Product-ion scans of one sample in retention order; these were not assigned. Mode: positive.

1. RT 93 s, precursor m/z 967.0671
> 20 %: [922.0106,923.0143]
5–20 %: [115.0367,303.2306,568.9078,681.8009,750.5425,814.3846,853.8570,922.1176,924.0323,925.0161,927.6678]
≤ 5 %: [448.8572,571.7323,702.4781,736.5528,737.8805,762.7138,766.7761,773.8600,794.5617,818.4855,827.0438,916.9404,920.3625,924.8347,926.3484,927.2320,935.0932,946.5558]

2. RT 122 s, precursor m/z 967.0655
> 20 %: [922.0067,923.0145]
5–20 %: [209.1192,408.7834,532.3802,560.8197,587.6453,590.9459,616.7699,627.7979,637.8087,638.7478,643.8673,660.6710,666.7908,692.7862,712.6567,785.6219,815.7297,817.3997,834.4232,861.9266,867.3625,873.7319,921.9312,922.1733,922.7643,923.2040,924.0276,927.3409]
≤ 5 %: [472.8935,631.2892,870.1162,909.2999,921.4303,921.7018]

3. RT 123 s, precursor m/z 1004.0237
> 20 %: [943.9903,944.9879]
5–20 %: [142.0573,240.1228,456.9880,488.8996,516.8550,630.7050,674.8119,703.6641,707.6984,709.6458,719.5133,756.5504,776.7382,796.6194,838.4590,841.6393,894.9650,942.1027,944.0903,945.0825,945.8954,945.9994,947.1002,949.4446]
≤ 5 %: [325.2326,814.4698]

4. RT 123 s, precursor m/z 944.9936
> 20 %: [96.9247,501.1991,650.8265,716.8391,744.9602,789.5380,875.6484,944.9989]
5–20 %: [589.0339,690.8569,793.7159,806.5922,810.7356,834.4807,851.5816,852.6493,922.0096]

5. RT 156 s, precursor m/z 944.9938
> 20 %: [200.0418,277.0378,306.1421,362.3112,375.1628,426.9627,504.1457,584.7199,593.7188,609.7511,656.1061,664.8477,676.8902,684.6335,687.9402,691.1243,695.8669,732.7500,754.8355,774.7958,821.6402,828.5834,848.7427,914.2530,943.2208,944.9916]

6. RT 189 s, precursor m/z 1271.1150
> 20 %: [350.1157,351.1205]
5–20 %: [106.0655,160.0438,174.0564,175.0562,191.0844,192.0493,334.1062,340.0453,349.2784,350.1622,352.1189,372.0927,682.8605,922.0185,1077.9518,1113.3231,1140.1190]
≤ 5 %: [107.0655,154.1577,161.0472,182.0344,193.0665,230.0898,242.9434,282.9915,333.0861,350.6766,350.7585,353.1377,361.2561,732.8087,867.8666,1076.3274,1087.6456]

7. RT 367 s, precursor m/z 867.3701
> 20 %: [453.1672,454.1697]
5–20 %: [104.1039,121.0291,205.1115,208.0026,221.0118,252.9180,258.8961,286.9175,331.1566,336.8784,360.7878,375.2188,393.3024,427.2829,428.1421,437.1920,451.3288,453.2481,455.1647,490.8049,500.8079,526.6993,572.0417,581.1680,605.5660,606.0406,613.8808,637.8744,642.7484,665.5239,671.0172,677.8054,751.4419,805.8871]

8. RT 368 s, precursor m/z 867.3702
> 20 %: [453.1677,454.1643]
5–20 %: [184.0756,185.1316,222.9012,264.9958,289.1425,303.0888,308.2706,322.0608,337.2360,341.1605,365.2037,373.1939,426.8885,427.3075,437.1909,440.2114,443.0437,445.0627,451.0205,451.9667,455.1661,456.4658,476.7922,499.3765,510.3234,516.8689,573.1785,582.1028,585.2724,647.0088,674.3218,702.5945,717.3771,832.1514]

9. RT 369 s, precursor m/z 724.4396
> 20 %: [437.1939,438.2008]
5–20 %: [127.0750,141.1018,147.0617,150.9317,164.9248,171.1109,212.0471,218.0988,276.1086,288.9311,294.2125,298.8197,307.1862,309.7732,313.0002,325.7958,353.2086,395.2925,414.0696,434.8685,437.0392,439.1977,451.8695,452.6685,483.1285,511.0331,511.1410,517.0090,563.0771,582.8224,604.8765,663.1312,667.3302,675.1169]

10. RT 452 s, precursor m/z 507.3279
> 20 %: [507.3269]
5–20 %: [98.0552,98.9865,120.9394,135.0456,138.0466,141.0758,142.0597,149.1348,155.0054,165.1648,171.0615,187.8571,191.0307,206.0919,207.1034,211.0988,230.1350,232.1477,236.9944,243.1232,256.8627,257.1559,267.1228,281.0754,337.6851,362.1105,365.2189,367.3177,368.3131,421.2188,430.9559,455.3156,491.9020,504.3506,505.3064]

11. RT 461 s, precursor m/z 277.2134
> 20 %: [149.0244]
5–20 %: [87.0749,93.0330,96.8953,103.9153,105.0695,112.1534,117.0774,118.9193,121.0250,122.0744,150.0246,155.9720,156.1930,159.1156,165.0702,171.1134,179.0881,191.0856,200.1034,201.0465,204.0963,217.1164,249.1920,260.1064]

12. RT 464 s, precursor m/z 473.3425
> 20 %: [473.3445]
5–20 %: [86.0946,101.1078,111.9744,140.0670,142.9518,145.1011,149.0983,155.1364,163.1526,164.1138,175.0412,177.1673,178.1290,181.1208,230.0443,247.2376,264.1516,266.1747,267.1972,271.1728,275.2173,281.9189,283.1986,313.2059,328.1894,343.2304,345.2404,351.1268,356.2520,393.0505,403.1960,449.5269,453.3195,470.2515,470.3808]

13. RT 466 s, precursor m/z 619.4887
> 20 %: [184.0767,319.2261,321.2411,322.2415]
5–20 %: [103.0418,113.0604,137.0627,142.9471,149.0274,160.0749,211.0583,224.0203,237.1535,252.0904,256.2609,259.7508,260.1738,265.2515,269.1310,272.2182,294.2022,311.2583,317.2133,320.8347,321.1980,332.2245,333.2381,345.2481,355.2064,366.3036,403.2802,479.3762,481.3779,540.4464,551.1693,564.3466]

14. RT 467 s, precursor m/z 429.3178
> 20 %: [429.3156]
5–20 %: [91.0592,98.9845,121.0990,122.1051,124.0192,125.0618,135.1172,139.1136,141.9980,146.0678,149.0984,164.9333,184.0740,213.9792,253.1298,274.8251,285.1389,288.9344,295.1201,309.2765,311.1881,311.3073,312.0724,324.3236,325.3553,327.0850,327.2432,332.1555,339.2612,356.2223,371.1728,372.1806,384.1558,416.3661,427.2991]

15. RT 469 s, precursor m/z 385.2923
> 20 %: [324.3254,325.3161,385.2920]
5–20 %: [93.0695,95.0823,121.1034,135.0796,139.1253,140.0013,144.0592,155.0103,163.1553,175.1492,181.0862,203.8295,220.8877,221.1330,223.1446,239.1444,239.1782,259.1936,260.1353,281.0920,287.1768,303.2723,305.2799,310.0741,325.1539,325.3546,327.0815,327.2685,328.0781,328.2257,331.2650,383.2876,383.3226]

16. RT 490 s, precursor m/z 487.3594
> 20 %: [487.3604]
5–20 %: [74.9186,113.0561,129.0499,142.9376,148.9964,150.0806,164.9298,183.1086,186.9128,193.1078,206.0890,207.1233,208.0713,208.2204,209.1249,217.0725,217.1164,218.9891,226.1208,241.1218,243.1354,260.9952,261.2200,281.1519,301.1607,308.2565,311.2863,342.0826,371.1765,412.2592,423.1264,423.6786,445.3015,471.2480,485.3160]

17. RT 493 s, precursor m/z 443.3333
> 20 %: [443.3343]
5–20 %: [119.0472,121.1003,137.0557,155.1463,163.0740,164.9321,168.0692,175.0596,196.0302,199.1456,217.1984,237.0983,260.1416,307.2208,342.2480,371.3182,382.2995,391.2556,399.1669,438.2531,441.1458,441.4131]
≤ 5 %: [102.0655,126.1020,133.0708,217.0783,231.1340,275.2009,284.8805,301.2124,302.9779,339.1952,387.1850,399.2900,427.2292]

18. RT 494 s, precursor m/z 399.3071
> 20 %: [296.2881,399.3071]
5–20 %: [56.0426,81.0722,109.1030,118.0840,121.1011,123.0470,125.0017,132.0957,146.0557,147.1146,149.0425,156.9864,161.9716,164.9297,167.1376,173.1266,184.0970,186.9127,221.0589,229.1377,239.1411,242.1630,271.0942,272.2082,280.1927,303.2686,311.2902,312.2935,320.2117,341.1455,351.2609,361.3805,379.3071,383.1588]

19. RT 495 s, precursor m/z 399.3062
> 20 %: [399.3072]
5–20 %: [124.9350,133.0616,135.1171,145.1035,163.1451,164.9195,173.1319,182.9526,186.8936,190.0620,207.1375,207.1804,212.0643,218.1280,239.2425,249.1098,254.1139,256.1398,261.1910,279.1356,298.6958,311.3052,315.1453,322.1854,323.9468,330.0755,349.3077,359.1883,361.3049,362.3031,363.3269,385.3331,397.0172,397.1241,397.2905]

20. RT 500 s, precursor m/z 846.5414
> 20 %: [184.0755,184.1106,339.2904]
5–20 %: [86.0946,98.9488,170.1138,175.0307,197.1032,199.0924,212.0412,279.1556,280.1495,341.2935,341.3219,346.2607,357.1457,361.2672,382.8867,409.2538,430.2173,448.2973,512.9849,533.3209,538.4009,558.3181,559.2297,578.1765,612.6891,661.6088,663.3920,665.2466,672.4850,758.4926,791.4426,810.5237,844.5211]

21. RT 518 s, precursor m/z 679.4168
> 20 %: [184.0738,679.4182]
5–20 %: [107.0675,185.0787,321.2363,322.2392,325.2081,351.2555,362.1256,379.2789,473.2483]
≤ 5 %: [83.0502,217.1019,219.1746,267.1234,267.8965,275.0395,309.2311,309.8607,311.1487,317.0717,322.1749,323.2145,324.1975,325.1102,333.2724,375.2858,380.2863,389.2493,430.1186,513.2554,532.3392,566.0764,602.9664,653.9747,677.3199]

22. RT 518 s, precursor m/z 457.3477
> 20 %: [457.3515]
5–20 %: [80.0499,93.0733,109.1072,110.1082,123.1177,124.0878,128.9281,135.1149,140.0742,157.0264,184.0759,199.1738,205.0545,213.0353,232.0841,247.1347,248.2923,251.1792,255.1199,255.2247,269.1702,271.0912,275.1153,279.1923,307.1269,320.0306,325.2184,343.2174,345.2518,349.1669,351.3246,409.2098,409.3505,411.2792,419.3283]

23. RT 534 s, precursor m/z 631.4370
> 20 %: [631.4366]
5–20 %: [118.0906,139.0761,142.9472,161.1405,164.9196,173.1268,179.1015,184.0756,201.0296,231.1493,241.9189,252.9971,269.1115,273.2195,283.2691,284.2695,301.1436,319.2252,322.2427,329.2890,332.2571,341.2046,348.3131,349.2820,371.2456,405.3226,419.3039,431.0508,433.3112,445.0500,445.2682,497.2554,530.2407,585.5513,628.3911]

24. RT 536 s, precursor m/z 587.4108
> 20 %: [422.2480,587.4102]
5–20 %: [104.0816,121.0663,123.0383,129.0748,160.0423,164.9273,167.1378,190.1526,200.0969,223.0972,230.2466,233.0785,239.1444,245.1358,251.7592,253.1362,280.1597,284.2629,295.0792,309.2172,322.2463,337.2068,372.1732,389.3474,390.0851,391.3149,421.2472,421.3277,423.2575,441.3311,449.2661,456.3427,488.3287,530.3477]

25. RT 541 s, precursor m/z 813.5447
> 20 %: [184.0735]
5–20 %: [72.9022,138.0559,162.9117,164.9324,184.0082,185.0794,189.0878,225.1892,235.1740,286.0056,322.1320,337.2769,339.2905,353.0106,361.1918,364.1180,449.3081,472.2109,485.2322,504.3460,543.7879,575.7988,586.9855,601.4834,627.5491,629.4718,630.4838,630.5554,753.4675,767.3765,773.4290,778.5400,795.5372,811.6054,813.5398]

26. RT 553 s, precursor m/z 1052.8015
> 20 %: [537.3945,538.3978,539.3990]
5–20 %: [140.0717,284.8201,301.9892,321.3511,354.1991,357.1607,389.3275,506.0347,537.3433,538.4977,539.2868,540.3963,757.4528,843.5029]
≤ 5 %: [192.1064,286.8298,288.8465,348.0570,486.6825,499.9405,508.1968,533.1987,538.7653,541.4644,548.3678,590.7961,621.1614,673.4132,747.4199,770.2864,780.4821,854.5483,862.5394]

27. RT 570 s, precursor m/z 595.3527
> 20 %: [537.3915]
5–20 %: [110.9169,117.0904,142.9400,171.1109,177.0854,198.9073,204.0424,208.9497,213.1090,224.7569,237.1075,238.1126,253.1393,262.2588,280.1662,301.1466,302.2242,315.1879,330.1624,350.2188,357.1496,365.1884,365.2302,367.2006,409.2619,479.3128,505.3330,538.3939,539.3825,539.5825,549.3273,575.4983,592.4111,593.4082,595.3515]

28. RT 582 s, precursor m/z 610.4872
> 20 %: [143.0161,311.2894,312.2969,336.2948]
5–20 %: [89.0616,96.9208,128.1123,138.0653,215.1206,241.2146,249.1513,254.9580,260.1418,264.2715,279.1259,282.2697,282.3213,284.1497,285.2666,286.3151,291.2978,292.0310,292.9761,313.0706,315.0892,328.3302,397.2156,455.3326,486.4285,517.3345,520.5813,522.5788,536.3783,538.3986,564.6442,608.3722]

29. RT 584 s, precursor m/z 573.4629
> 20 %: [571.4179]
5–20 %: [89.0034,109.0677,115.0239,119.8401,133.0364,133.0859,171.1134,182.0852,197.0809,213.0874,227.2011,233.0783,235.1343,237.1044,240.9675,247.2003,249.1041,260.8892,281.1752,288.1443,301.1400,309.1646,322.1462,325.2071,333.2795,347.1416,367.7569,369.2298,385.2747,390.2773,414.0977,463.3587,519.3980,530.4511,570.3833]

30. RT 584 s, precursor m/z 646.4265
> 20 %: [234.1458,278.1352,586.4021,646.4253]
5–20 %: [86.0946,93.0714,97.0774,118.0883,130.1007,130.1610,132.1080,184.0728,197.0725,235.1557,262.1526,279.1590,280.1586,311.2898,319.1421,347.2501,362.1588,373.2974,376.2836,399.1312,419.2468,427.2252,474.2716,484.3743,531.3397,532.3085,534.0786,534.2946,565.2866,587.4574,642.4457,643.2622]

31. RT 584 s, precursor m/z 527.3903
> 20 %: [527.3909]
5–20 %: [87.0434,89.0072,91.0611,99.0675,101.0739,105.0022,106.0763,113.0604,118.9301,121.0618,123.0030,123.1198,143.0232,166.0934,176.0790,181.1182,183.0871,201.0944,207.1719,219.1304,244.1003,245.0143,311.1881,311.2933,363.2687,381.3247,390.6819,400.8168,410.3846,427.3936,489.0798,490.3907,509.3536,525.0535,525.2957]

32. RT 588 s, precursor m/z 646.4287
> 20 %: [280.1511,586.4056,587.4161,644.4078,646.4259]
5–20 %: [85.0410,112.1218,132.1009,135.0710,148.1194,184.1160,201.7913,216.1396,224.0928,234.1481,239.2335,243.0952,244.1338,262.1435,277.1103,290.2672,317.8934,396.2811,415.2574,418.2421,437.2884,472.2454,474.2815,475.2884,510.5208,526.3894,534.3026,569.7285,583.0958,589.4056,590.3988]

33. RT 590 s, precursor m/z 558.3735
> 20 %: [93.0752,145.1036,163.1114,164.0706,190.1220,208.1329,218.1174,236.1290,252.1231,254.1346,305.1649,388.2447,389.2470,448.2649,500.3692,500.4352,501.3749]
5–20 %: [67.9781,81.0740,107.0551,135.0016,143.0160,162.1241,180.1386,188.1049,190.0949,213.0729,232.1324,234.1092,237.1316,256.2639,263.1737,271.1205,349.2001,429.3972,498.3488]

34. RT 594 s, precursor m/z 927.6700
> 20 %: [537.3942,538.3973]
5–20 %: [413.2672,539.3936,924.0157]
≤ 5 %: [87.0490,109.0989,181.0808,195.0796,281.1220,313.9505,331.7029,349.7614,414.2680,454.9636,482.7222,487.0687,517.8410,519.8922,535.4027,535.7385,535.7983,536.3997,537.3397,537.4863,537.5295,539.5006,539.7258,540.3880,620.3495,653.2886,678.2349,760.5771,832.6732,883.4897,923.0023]

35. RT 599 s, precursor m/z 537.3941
> 20 %: [537.3925]
5–20 %: [88.0795,101.0759,124.0856,128.1033,131.0880,148.0033,150.1147,169.0319,175.0124,197.0837,228.1610,236.1658,238.2568,242.3056,254.2808,277.7659,282.2805,283.2758,284.2958,284.8203,294.1477,311.2911,323.1533,335.1220,345.2961,403.2762,403.3361,408.8038,409.3505,445.3269,489.3878,501.3507,535.3414]
≤ 5 %: [251.1792,535.5269]

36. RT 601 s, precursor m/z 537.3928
> 20 %: [537.3947]
5–20 %: [99.0439,111.1201,146.9822,179.1441,179.1761,196.9890,207.1378,210.0460,217.1547,240.2339,249.1043,253.1268,256.2738,267.1099,272.1167,282.2732,282.2965,284.2963,293.1554,297.1145,300.2992,304.2528,323.1391,357.3414,369.1575,371.3033,372.1656,408.1531,417.4907,453.7801,459.4095,489.3911,535.1362,535.3155,535.3491]

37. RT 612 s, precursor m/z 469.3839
> 20 %: [469.3834]
5–20 %: [81.0669,94.0655,95.0823,105.0695,109.1073,115.0794,121.1013,142.9377,149.1325,156.1409,173.0667,190.9072,222.2015,239.1476,242.0304,256.1433,275.2803,287.1971,289.2523,290.2945,295.1647,300.2303,345.2224,367.2161,381.3173,413.3056,426.7244,429.2906,431.3812,440.6872,466.3109,466.5379,467.3517,467.5331,467.8155]

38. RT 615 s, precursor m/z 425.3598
> 20 %: [425.3563]
5–20 %: [83.0494,95.0881,97.0794,107.0841,111.0845,123.1222,125.0975,135.0780,137.1350,139.1137,143.1422,150.0953,152.1479,164.9249,170.0984,170.1503,177.1279,179.0697,179.1788,180.1353,189.1781,207.2065,213.0906,217.1049,267.7190,286.2984,301.1404,310.0463,373.3055,404.3430,423.1866]
≤ 5 %: [195.0992,293.1635,366.1998,386.2668]

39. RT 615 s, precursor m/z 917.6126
> 20 %: [415.1752,471.2372,472.2432,527.3033,528.3021,563.2311,564.2287,581.2384,583.3591,619.2952,620.2980,637.3022,638.2985,639.3051,639.4247,675.3524,693.3647,694.3594,731.4294,749.4260,750.4215]
5–20 %: [117.0883,211.2433,219.1777,259.1698,415.2449,416.1713,437.1890,455.2437,529.3137,582.2365,607.4168,676.3501,695.3656,732.4089,787.4941]

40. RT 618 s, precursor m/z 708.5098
> 20 %: [495.2681,551.3259,552.3313,607.3928,608.3971,663.4544,664.4590,665.4509]
5–20 %: [109.0241,152.1085,195.1017,206.1432,207.1261,232.9993,298.3180,303.2305,345.2405,359.0565,371.1606,391.2517,393.1097,404.3567,405.9469,406.2433,421.2393,439.1941,481.0811,494.9926,496.2825,500.5584,513.4081,530.0253,552.6633,553.3256,670.3731,706.4509]

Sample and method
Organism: Mus musculus
Mass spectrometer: maXis
Sample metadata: method: extraction methanol-water (1:1); C18 positive ESI; extract: methanol-water (1:1); health: healthy; genotype: germ free; sex: female
Project: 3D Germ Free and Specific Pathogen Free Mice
